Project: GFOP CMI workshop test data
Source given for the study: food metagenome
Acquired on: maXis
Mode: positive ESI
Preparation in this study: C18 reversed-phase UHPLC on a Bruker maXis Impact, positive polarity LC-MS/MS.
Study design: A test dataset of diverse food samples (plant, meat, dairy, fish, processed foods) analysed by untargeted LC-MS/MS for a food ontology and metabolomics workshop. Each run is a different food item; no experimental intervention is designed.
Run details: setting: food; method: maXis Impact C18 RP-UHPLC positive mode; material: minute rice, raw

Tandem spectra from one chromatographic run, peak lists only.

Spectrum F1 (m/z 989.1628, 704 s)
986.1926	4
986.6906	4
989.1600	100

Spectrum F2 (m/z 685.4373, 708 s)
685.2181	2
685.4371	100

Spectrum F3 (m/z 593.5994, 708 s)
309.3282	23
310.3116	100
311.3157	24
327.3386	43
328.3390	8
591.3845	4
593.5978	13

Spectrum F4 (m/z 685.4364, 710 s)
685.4370	100

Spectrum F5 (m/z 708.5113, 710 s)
439.2028	8
440.2063	3
495.2675	75
496.2701	23
497.2752	5
551.3281	86
552.3351	35
553.3430	5
607.3900	100
608.3971	47
609.4019	11
663.4525	82
664.4569	46
665.4551	10

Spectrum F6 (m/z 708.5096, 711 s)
439.1999	8
440.2139	8
495.2654	77
496.2286	6
496.2704	22
551.3277	100
552.3265	38
607.3904	94
608.3953	44
609.4003	6
663.4542	93
664.4553	37
665.4640	8

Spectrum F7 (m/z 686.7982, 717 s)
438.2873	3
671.1167	4
683.4113	4
686.7966	100

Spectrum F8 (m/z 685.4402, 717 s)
409.2675	10
671.1169	17
685.4337	100

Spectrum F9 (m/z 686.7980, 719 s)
670.7793	4
671.1194	5
686.7984	100

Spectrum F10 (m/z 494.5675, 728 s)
491.3073	9
492.2943	11
494.5668	100

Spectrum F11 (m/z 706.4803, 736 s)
409.2615	5
706.4809	100

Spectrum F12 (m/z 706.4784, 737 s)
551.3313	5
706.4835	100

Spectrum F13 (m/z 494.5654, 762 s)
491.2938	7
492.3020	9
494.5670	100

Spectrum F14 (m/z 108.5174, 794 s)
57.9384	31
88.0048	35
97.0102	100
99.9471	27
106.0154	18
